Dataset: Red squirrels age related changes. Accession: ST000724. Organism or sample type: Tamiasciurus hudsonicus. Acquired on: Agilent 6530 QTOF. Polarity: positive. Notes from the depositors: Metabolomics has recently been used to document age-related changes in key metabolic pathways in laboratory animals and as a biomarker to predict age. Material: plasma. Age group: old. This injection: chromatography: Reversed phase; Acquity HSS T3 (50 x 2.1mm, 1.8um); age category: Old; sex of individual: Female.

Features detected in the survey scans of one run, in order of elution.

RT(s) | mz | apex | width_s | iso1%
795 | 331.202 | 1.2e4 | 5 | 26
796 | 247.131 | 6.5e3 | 5 | 19
797 | 253.142 | 3.9e3 | 6 | -
798 | 195.137 | 3.6e3 | 18 | -
798 | 311.155 | 3.2e3 | 14 | -
799 | 177.090 | 1.3e4 | 5 | -
799 | 109.101 | 7.3e3 | 6 | -
799 | 137.096 | 4.9e3 | 12 | -
800 | 155.107 | 1.1e4 | 6 | -
800 | 233.116 | 5.0e3 | 3 | 20
801 | 203.105 | 5.4e3 | 5 | 17
801 | 181.122 | 5.5e3 | 6 | -
805 | 231.124 | 3.5e3 | 5 | 22
805 | 253.111 | 1.3e4 | 4 | -
805 | 115.040 | 4.2e3 | 5 | -
809 | 195.103 | 9.8e3 | 4 | -
810 | 233.116 | 5.0e3 | 5 | -
812 | 227.130 | 3.9e3 | 13 | -
813 | 97.970 | 5.6e3 | 249 | -
814 | 184.990 | 4.2e3 | 38 | -
816 | 361.202 | 9.9e3 | 5 | 29
818 | 331.150 | 4.0e3 | 5 | -
819 | 269.142 | 3.7e3 | 10 | -
821 | 113.096 | 1.1e4 | 5 | 9
821 | 173.117 | 8.7e3 | 5 | 13
821 | 95.086 | 5.0e3 | 6 | -
821 | 137.096 | 4.7e3 | 7 | -
821 | 184.989 | 3.7e3 | 5 | -
821 | 155.107 | 7.8e3 | 24 | -
821 | 311.149 | 4.2e3 | 6 | -
821 | 275.661 | 3.3e3 | 6 | -
822 | 236.072 | 9.7e3 | 5 | -
822 | 214.089 | 7.3e3 | 5 | -
822 | 194.085 | 6.7e3 | 3 | -
822 | 212.157 | 3.4e3 | 8 | -
823 | 235.129 | 4.0e3 | 7 | -
824 | 151.077 | 1.3e4 | 5 | 11
824 | 287.050 | 6.4e3 | 7 | 20
824 | 139.019 | 5.1e3 | 7 | -
824 | 253.069 | 4.6e3 | 6 | -
824 | 268.160 | 4.2e3 | 16 | -
824 | 133.065 | 1.9e4 | 6 | 13
824 | 246.022 | 1.6e4 | 6 | 18
824 | 230.050 | 1.6e4 | 5 | -
824 | 277.042 | 1.1e4 | 6 | 25
824 | 339.092 | 1.0e4 | 4 | 25
824 | 380.119 | 8.8e3 | 5 | 24
824 | 235.029 | 7.0e3 | 6 | -
824 | 190.564 | 6.2e3 | 4 | 31
824 | 357.132 | 5.7e3 | 4 | -
824 | 265.143 | 5.4e3 | 17 | -
824 | 276.056 | 5.3e3 | 6 | -
824 | 396.090 | 4.4e3 | 4 | 31
824 | 271.081 | 3.4e3 | 8 | -
825 | 97.989 | 8.1e3 | 5 | -
825 | 136.043 | 6.5e3 | 6 | -
825 | 189.023 | 5.8e3 | 5 | 12
825 | 289.054 | 3.5e3 | 5 | -
825 | 339.171 | 3.4e3 | 3 | -
825 | 281.140 | 5.2e3 | 8 | -
826 | 187.133 | 6.0e3 | 7 | 15
827 | 180.103 | 7.7e3 | 6 | -
827 | 227.129 | 6.0e3 | 23 | -
828 | 283.153 | 4.2e3 | 43 | -
829 | 285.167 | 3.7e3 | 19 | -
832 | 71.050 | 4.4e3 | 24 | -
835 | 185.122 | 1.6e4 | 3 | -
835 | 203.128 | 6.3e3 | 5 | -
836 | 275.662 | 3.9e3 | 9 | 36
836 | 158.007 | 3.2e3 | 142 | -
840 | 313.174 | 5.8e3 | 11 | -
840 | 143.961 | 5.0e3 | 8 | -
841 | 241.076 | 3.6e3 | 17 | -
842 | 195.137 | 4.0e3 | 10 | -
843 | 297.168 | 8.2e3 | 58 | 23
843 | 295.154 | 5.0e3 | 32 | -
843 | 253.184 | 3.3e3 | 4 | -
844 | 299.184 | 1.9e4 | 20 | 20
844 | 179.105 | 4.1e3 | 15 | -
845 | 271.156 | 4.0e3 | 7 | 25
845 | 213.146 | 3.7e3 | 24 | -
846 | 185.154 | 8.0e3 | 13 | -
846 | 153.127 | 4.3e3 | 21 | -
847 | 143.963 | 4.7e3 | 2 | -
847 | 405.211 | 4.4e3 | 13 | 36
848 | 195.139 | 3.8e3 | 10 | -
850 | 270.660 | 6.7e3 | 11 | 53
851 | 233.116 | 8.2e3 | 5 | 13
851 | 199.133 | 4.0e3 | 7 | -
852 | 221.115 | 7.1e3 | 3 | 16
852 | 181.123 | 3.2e3 | 19 | 17
853 | 194.086 | 8.0e3 | 3 | -
855 | 107.029 | 3.6e3 | 483 | -
855 | 295.153 | 1.2e4 | 11 | 20
857 | 327.179 | 2.0e4 | 28 | -
857 | 143.960 | 5.7e3 | 47 | -
858 | 171.138 | 8.4e3 | 15 | 16
858 | 243.157 | 5.4e3 | 13 | -
858 | 328.183 | 3.8e3 | 34 | -
859 | 121.100 | 7.9e3 | 14 | 14
859 | 95.086 | 5.6e3 | 14 | -
859 | 201.148 | 3.8e3 | 7 | -
860 | 187.134 | 1.5e4 | 7 | 14
860 | 109.101 | 3.7e3 | 7 | -
861 | 155.107 | 1.7e4 | 7 | -
861 | 223.132 | 7.3e3 | 13 | 24
862 | 193.123 | 6.3e3 | 21 | -
862 | 237.115 | 4.6e3 | 4 | -
862 | 252.158 | 4.2e3 | 6 | -
863 | 248.169 | 9.9e3 | 5 | -
864 | 212.140 | 7.0e3 | 5 | -
864 | 570.341 | 8.4e3 | 8 | 31
868 | 163.112 | 1.3e4 | 6 | 13
868 | 270.660 | 1.4e4 | 8 | 39
868 | 540.310 | 3.4e3 | 20 | 44
871 | 261.112 | 6.2e3 | 8 | -
872 | 251.131 | 3.3e3 | 4 | -
874 | 239.128 | 3.8e3 | 6 | 23
875 | 265.144 | 7.5e3 | 12 | -
876 | 213.147 | 5.6e3 | 12 | -
876 | 542.325 | 4.0e3 | 6 | 41
877 | 143.962 | 5.4e3 | 4 | -
877 | 570.340 | 7.7e3 | 7 | -
879 | 285.168 | 5.3e3 | 9 | -
879 | 214.180 | 6.4e3 | 7 | -
879 | 223.132 | 3.4e3 | 9 | -
880 | 253.142 | 8.8e3 | 10 | -
880 | 268.187 | 7.2e3 | 6 | -
880 | 297.169 | 6.3e3 | 26 | 21
881 | 270.660 | 4.3e3 | 5 | 57
882 | 435.203 | 4.5e3 | 6 | 34
882 | 475.195 | 5.5e3 | 6 | 36
883 | 261.111 | 1.0e4 | 6 | 17
884 | 172.977 | 1.2e4 | 713 | -
884 | 251.130 | 3.9e3 | 10 | -
884 | 182.117 | 3.3e3 | 6 | -
885 | 377.242 | 3.9e3 | 5 | -
885 | 237.144 | 3.5e3 | 5 | 28
885 | 283.154 | 3.3e3 | 39 | 25
887 | 309.169 | 4.8e3 | 17 | -
887 | 358.258 | 4.2e3 | 6 | -
888 | 59.050 | 3.4e3 | 8 | -
889 | 305.154 | 3.4e3 | 8 | -
889 | 245.080 | 1.1e4 | 4 | 19
889 | 304.648 | 9.7e3 | 9 | 9
889 | 149.022 | 7.0e3 | 4 | 12
889 | 191.164 | 5.1e3 | 7 | -
890 | 592.323 | 7.2e3 | 8 | 34
890 | 312.634 | 3.3e3 | 9 | 36
890 | 664.291 | 8.7e3 | 5 | 36
890 | 373.200 | 3.7e3 | 5 | 29
891 | 214.125 | 1.1e4 | 3 | 19
891 | 238.179 | 6.0e3 | 4 | -
891 | 216.196 | 6.4e3 | 5 | 23
891 | 193.139 | 6.1e3 | 5 | -
893 | 568.324 | 4.8e3 | 8 | -
893 | 263.128 | 3.9e3 | 22 | -
895 | 221.116 | 1.6e4 | 6 | 13
895 | 199.133 | 5.3e3 | 8 | -
898 | 185.118 | 1.1e4 | 5 | 14
898 | 217.144 | 9.5e3 | 5 | 14
898 | 99.081 | 3.5e3 | 6 | -
899 | 265.144 | 1.1e4 | 14 | 15
899 | 550.312 | 3.5e3 | 7 | 34
899 | 243.160 | 3.3e3 | 6 | -
900 | 209.117 | 8.4e3 | 8 | -
903 | 301.214 | 3.7e3 | 3 | 26
904 | 304.648 | 8.7e3 | 9 | 44
904 | 324.219 | 6.9e3 | 7 | -
906 | 199.134 | 7.1e3 | 5 | 21
906 | 365.230 | 3.3e3 | 5 | -
907 | 405.225 | 5.4e3 | 6 | -
908 | 233.151 | 5.6e3 | 5 | -
909 | 235.133 | 3.3e3 | 14 | -
910 | 245.080 | 1.5e4 | 5 | 16
910 | 528.293 | 3.2e3 | 7 | -
910 | 177.056 | 5.9e3 | 5 | 12
911 | 223.127 | 6.9e3 | 4 | -
911 | 281.142 | 4.4e3 | 4 | -
912 | 263.070 | 8.7e3 | 5 | 22
912 | 568.326 | 6.4e3 | 6 | -
912 | 151.111 | 3.6e3 | 11 | -
913 | 383.211 | 3.5e3 | 3 | -
913 | 347.188 | 4.5e3 | 6 | 32
914 | 253.142 | 1.5e4 | 6 | 16
915 | 223.132 | 6.5e3 | 35 | -
915 | 377.243 | 3.5e3 | 5 | -
916 | 267.157 | 1.6e4 | 12 | 19
917 | 241.146 | 3.7e3 | 8 | -
917 | 383.211 | 3.7e3 | 10 | -
917 | 195.136 | 3.4e3 | 24 | -
919 | 296.211 | 4.0e3 | 5 | -
921 | 344.243 | 4.7e3 | 7 | -
922 | 450.227 | 3.5e3 | 5 | 44
923 | 126.977 | 7.7e3 | 382 | -
924 | 209.119 | 5.3e3 | 10 | -
924 | 550.314 | 3.5e3 | 5 | 31
925 | 453.246 | 8.3e3 | 11 | -
926 | 180.137 | 1.2e4 | 5 | 17
930 | 328.249 | 1.3e4 | 5 | 24
930 | 477.214 | 4.8e3 | 5 | 31
931 | 271.156 | 3.7e3 | 6 | -
931 | 293.147 | 3.2e3 | 5 | -
932 | 421.220 | 7.0e3 | 21 | 27
934 | 262.115 | 3.3e3 | 5 | -
934 | 207.136 | 3.6e3 | 8 | -
936 | 151.111 | 3.5e3 | 19 | -
936 | 369.205 | 3.8e3 | 6 | 29
937 | 347.221 | 7.6e3 | 5 | -
937 | 540.310 | 4.9e3 | 12 | 42
937 | 328.247 | 5.1e3 | 6 | -
937 | 235.133 | 3.6e3 | 10 | -
938 | 143.960 | 5.6e3 | 47 | -
939 | 566.308 | 4.0e3 | 8 | 32
940 | 239.127 | 9.5e3 | 6 | -
940 | 247.131 | 3.5e3 | 4 | -
941 | 241.144 | 3.5e3 | 38 | -
942 | 265.143 | 9.1e3 | 21 | 17
943 | 251.128 | 8.9e3 | 6 | -
943 | 143.963 | 5.6e3 | 3 | -
943 | 183.138 | 5.7e3 | 16 | 16
943 | 423.235 | 3.4e3 | 62 | 33
944 | 258.116 | 3.5e3 | 5 | -
946 | 403.211 | 4.7e3 | 11 | -
946 | 363.216 | 3.6e3 | 9 | 28
946 | 299.184 | 3.2e3 | 41 | -
946 | 437.218 | 3.6e3 | 10 | -
949 | 315.137 | 6.0e3 | 5 | 21
949 | 283.154 | 3.8e3 | 32 | -
950 | 281.172 | 3.3e3 | 22 | -
950 | 143.960 | 6.0e3 | 11 | -
950 | 110.009 | 4.4e3 | 487 | -
952 | 235.150 | 3.7e3 | 4 | -
953 | 262.662 | 6.5e3 | 10 | -
955 | 195.136 | 3.3e3 | 22 | -
955 | 272.186 | 6.7e3 | 6 | -
955 | 265.143 | 5.1e3 | 24 | -
956 | 274.185 | 6.2e3 | 5 | -
956 | 209.115 | 3.7e3 | 2 | -
958 | 183.138 | 3.7e3 | 7 | -
959 | 269.172 | 4.7e3 | 13 | -
959 | 205.120 | 4.9e3 | 7 | -
960 | 143.961 | 6.3e3 | 17 | -
963 | 209.116 | 1.8e4 | 6 | 15
963 | 187.133 | 3.5e3 | 5 | 15
964 | 223.133 | 8.2e3 | 9 | -
964 | 271.087 | 4.5e3 | 6 | -
964 | 225.148 | 1.1e4 | 8 | -
965 | 247.132 | 3.8e3 | 25 | -
965 | 279.158 | 1.2e4 | 18 | -
965 | 253.146 | 4.6e3 | 25 | 23
965 | 281.172 | 3.5e3 | 13 | -
966 | 207.136 | 2.0e4 | 7 | 16
967 | 590.310 | 5.4e3 | 7 | 31
968 | 297.169 | 6.5e3 | 97 | 19
968 | 245.116 | 6.0e3 | 9 | -
968 | 363.216 | 5.6e3 | 16 | 29
968 | 239.163 | 3.4e3 | 20 | -
969 | 403.210 | 1.0e4 | 15 | -
969 | 381.227 | 8.3e3 | 15 | -
969 | 325.168 | 5.6e3 | 11 | -
969 | 355.225 | 4.7e3 | 5 | 31
969 | 237.147 | 9.9e3 | 8 | 18
970 | 598.335 | 3.4e3 | 8 | -
970 | 405.225 | 6.2e3 | 10 | 33
970 | 197.153 | 3.4e3 | 9 | -
971 | 365.231 | 4.1e3 | 11 | 35
973 | 277.146 | 4.6e3 | 5 | -
976 | 245.118 | 3.4e3 | 10 | -
977 | 348.274 | 3.6e3 | 5 | -
978 | 250.178 | 1.5e4 | 7 | -
978 | 249.147 | 6.5e3 | 17 | -
979 | 251.172 | 3.6e3 | 6 | -
980 | 97.970 | 6.4e3 | 312 | -
981 | 183.080 | 3.4e3 | 6 | -
981 | 183.137 | 3.5e3 | 7 | -
982 | 299.187 | 3.6e3 | 4 | -
983 | 143.960 | 6.7e3 | 14 | -
984 | 573.233 | 4.4e3 | 5 | -
984 | 551.255 | 4.2e3 | 3 | -
984 | 552.326 | 4.2e3 | 5 | 31
984 | 341.197 | 3.5e3 | 21 | 33
985 | 453.245 | 3.6e3 | 33 | -
987 | 421.221 | 4.8e3 | 18 | 29
988 | 590.310 | 1.7e4 | 5 | 34
988 | 314.632 | 3.5e3 | 5 | -
989 | 291.163 | 3.2e3 | 6 | -
991 | 281.209 | 6.4e3 | 4 | 25
991 | 479.229 | 5.3e3 | 6 | -
991 | 379.212 | 3.4e3 | 25 | -
992 | 584.355 | 8.1e3 | 7 | -
992 | 211.134 | 3.2e3 | 6 | -
994 | 376.269 | 4.5e3 | 6 | -
994 | 193.122 | 4.4e3 | 5 | -
994 | 299.166 | 4.1e3 | 5 | 21
995 | 403.213 | 6.9e3 | 18 | -
995 | 419.206 | 6.6e3 | 21 | -
995 | 347.190 | 3.8e3 | 9 | -
995 | 568.325 | 1.1e4 | 7 | 33
997 | 452.235 | 5.7e3 | 17 | -
997 | 185.117 | 3.3e3 | 6 | -
997 | 341.195 | 3.9e3 | 12 | -
998 | 387.182 | 1.6e4 | 5 | 24
998 | 404.209 | 8.8e3 | 6 | -
998 | 239.131 | 7.7e3 | 4 | -
998 | 290.213 | 4.1e3 | 4 | -
998 | 217.145 | 3.7e3 | 4 | -
998 | 313.167 | 3.9e3 | 8 | -
998 | 291.159 | 3.4e3 | 6 | -
1000 | 247.133 | 3.9e3 | 7 | -
1001 | 241.145 | 7.4e3 | 9 | -
1003 | 195.138 | 1.3e4 | 6 | 17
1003 | 227.165 | 1.1e4 | 5 | 16
1004 | 235.132 | 1.6e4 | 5 | 13
1004 | 213.149 | 6.0e3 | 6 | 15
1004 | 253.145 | 4.1e3 | 5 | -
1005 | 271.088 | 3.9e3 | 6 | 22
1006 | 265.153 | 4.2e3 | 5 | -
1006 | 271.092 | 3.6e3 | 4 | 24
1007 | 194.118 | 1.5e4 | 6 | -
1007 | 142.966 | 5.1e3 | 586 | -
1008 | 584.357 | 1.8e4 | 8 | 34
1008 | 403.211 | 8.5e3 | 6 | -
1008 | 201.185 | 6.7e3 | 8 | 18
1008 | 311.657 | 4.2e3 | 8 | -
1008 | 183.174 | 4.0e3 | 6 | -
1009 | 552.331 | 1.9e4 | 5 | 31
1009 | 550.314 | 1.5e4 | 5 | 30
1009 | 294.635 | 3.4e3 | 5 | -
1009 | 223.167 | 1.4e4 | 8 | 15
1010 | 207.139 | 6.0e3 | 6 | 20
1010 | 255.159 | 3.4e3 | 26 | -
1010 | 197.095 | 3.3e3 | 5 | -
1012 | 143.960 | 6.4e3 | 20 | -
1012 | 257.172 | 3.7e3 | 6 | -
1013 | 279.158 | 1.3e4 | 5 | 18
1013 | 257.116 | 4.2e3 | 7 | 22
1013 | 305.173 | 3.2e3 | 25 | -
1013 | 235.134 | 5.8e3 | 8 | -
1013 | 239.165 | 3.9e3 | 3 | 18
1015 | 592.325 | 8.3e3 | 6 | 35
1015 | 375.160 | 6.1e3 | 4 | 30
1016 | 201.185 | 6.2e3 | 5 | 18
1017 | 195.138 | 5.6e3 | 11 | -
1017 | 295.227 | 1.1e4 | 6 | 27
1017 | 348.275 | 6.0e3 | 6 | -
1017 | 369.206 | 4.5e3 | 20 | -
1018 | 552.330 | 1.8e4 | 6 | 31
1018 | 295.642 | 4.1e3 | 6 | -
1019 | 143.963 | 6.2e3 | 5 | -
1020 | 405.226 | 1.1e4 | 11 | 27
1020 | 367.178 | 1.1e4 | 5 | 20
1020 | 169.158 | 3.6e3 | 6 | -
1021 | 309.203 | 3.6e3 | 4 | 30
1024 | 584.357 | 1.5e4 | 6 | 33
1024 | 324.244 | 1.2e4 | 5 | -
1024 | 162.626 | 7.4e3 | 5 | 31
1024 | 359.219 | 5.8e3 | 6 | -
1024 | 209.152 | 4.0e3 | 15 | -
1025 | 550.314 | 9.3e3 | 5 | 33
1026 | 267.159 | 5.0e3 | 6 | -
1026 | 225.148 | 1.2e4 | 14 | 16
1027 | 592.325 | 5.7e3 | 6 | 33
1028 | 311.187 | 6.1e3 | 13 | -
1030 | 257.171 | 3.8e3 | 6 | 22
1030 | 183.173 | 3.5e3 | 5 | 18
1030 | 223.167 | 1.2e4 | 5 | -
1030 | 201.184 | 6.1e3 | 5 | 18
1031 | 274.274 | 6.9e3 | 5 | 21
1031 | 348.274 | 5.2e3 | 11 | -
1031 | 345.172 | 4.6e3 | 4 | 28
1031 | 311.656 | 3.5e3 | 8 | -
1032 | 584.356 | 1.8e4 | 6 | 32
1032 | 182.985 | 9.9e3 | 705 | -
1032 | 312.203 | 3.8e3 | 7 | -
1033 | 295.224 | 9.0e3 | 6 | 22
1033 | 185.103 | 5.3e3 | 19 | 27
1033 | 426.247 | 5.0e3 | 16 | -
1034 | 239.162 | 5.3e3 | 6 | 18
1034 | 195.138 | 4.9e3 | 14 | -
1035 | 126.979 | 8.1e3 | 364 | -
1035 | 249.149 | 7.6e3 | 39 | -
1035 | 199.169 | 3.8e3 | 6 | -
1035 | 276.200 | 4.3e3 | 5 | -
1036 | 309.174 | 5.8e3 | 5 | -
1037 | 309.171 | 5.5e3 | 3 | -
1037 | 207.137 | 4.0e3 | 10 | -
1037 | 590.310 | 3.9e3 | 6 | 39
1038 | 508.268 | 1.0e4 | 6 | 30
1038 | 311.213 | 4.2e3 | 4 | -
1038 | 193.123 | 3.8e3 | 5 | -
1040 | 299.185 | 6.7e3 | 5 | 18
1040 | 333.205 | 4.0e3 | 7 | 25
1040 | 295.223 | 4.4e3 | 3 | -
1040 | 349.204 | 4.3e3 | 10 | -
1041 | 294.635 | 9.8e3 | 5 | -
1041 | 572.296 | 9.0e3 | 5 | 25
1041 | 351.215 | 7.1e3 | 12 | 23
1041 | 227.163 | 4.3e3 | 8 | 18
1042 | 235.134 | 8.9e3 | 4 | -
